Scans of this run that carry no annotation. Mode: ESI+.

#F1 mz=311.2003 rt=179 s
60.9533 : 4; 95.0855 : 5; 119.0855 : 7; 120.0805 : 9; 147.1164 : 6; 167.0846 : 10; 181.0238 : 8; 194.1062 : 5; 209.1308 : 6; 227.0855 : 6; 239.1783 : 9; 251.1795 : 10; 265.1951 : 6; 293.1888 : 10; 311.2001 : 100

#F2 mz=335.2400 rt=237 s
119.0855 : 9; 121.1010 : 8; 135.1175 : 7; 145.0999 : 7; 171.1166 : 7; 182.0864 : 8; 209.1332 : 15; 223.1474 : 10; 224.1308 : 7; 235.1477 : 9; 302.0235 : 7; 317.2268 : 16; 335.2378 : 100

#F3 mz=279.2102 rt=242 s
51.0800 : 4; 54.0428 : 4; 63.9318 : 5; 67.0544 : 7; 70.0652 : 11; 80.9478 : 7; 81.0702 : 11; 95.0853 : 12; 107.0852 : 7; 135.1162 : 6; 171.1172 : 11; 183.1174 : 6; 215.9115 : 6; 223.1482 : 9; 279.2100 : 100

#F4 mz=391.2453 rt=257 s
58.9705 : 4; 70.0675 : 4; 176.9502 : 6; 261.0815 : 5; 391.2476 : 100

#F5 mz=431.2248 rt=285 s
147.1166 : 2; 246.9705 : 1; 431.2249 : 100

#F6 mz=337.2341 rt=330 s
56.0430 : 41; 57.0770 : 45; 58.9787 : 51; 93.0696 : 53; 125.0962 : 59; 147.1374 : 48; 157.1018 : 80; 319.2426 : 100

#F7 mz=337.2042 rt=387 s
59.8957 : 3; 95.0854 : 5; 267.7971 : 4; 319.1956 : 22; 337.2043 : 100

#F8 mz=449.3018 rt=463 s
64.9777 : 7; 299.2325 : 13; 449.3020 : 100

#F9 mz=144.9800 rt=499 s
62.9294 : 19; 103.9555 : 13; 121.9661 : 100; 144.9821 : 4

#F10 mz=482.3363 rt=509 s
149.9089 : 4; 284.7461 : 4; 319.2624 : 17; 482.3365 : 100

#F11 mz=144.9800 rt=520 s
62.9294 : 21; 103.9555 : 13; 121.9661 : 100; 144.9823 : 5

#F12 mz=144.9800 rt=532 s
62.9294 : 19; 103.9555 : 14; 121.9661 : 100; 144.9821 : 4

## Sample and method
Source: Rattus
MS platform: Q Exactive
Study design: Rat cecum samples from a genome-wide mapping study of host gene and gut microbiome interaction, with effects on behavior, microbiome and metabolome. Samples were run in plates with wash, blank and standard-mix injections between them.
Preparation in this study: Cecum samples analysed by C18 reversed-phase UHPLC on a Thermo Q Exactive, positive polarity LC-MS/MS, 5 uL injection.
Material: cecum
Method: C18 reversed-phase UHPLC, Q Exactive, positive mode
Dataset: SEED - Rat Cecum
Tags: SEED, CMI, rat, cecum
Accession: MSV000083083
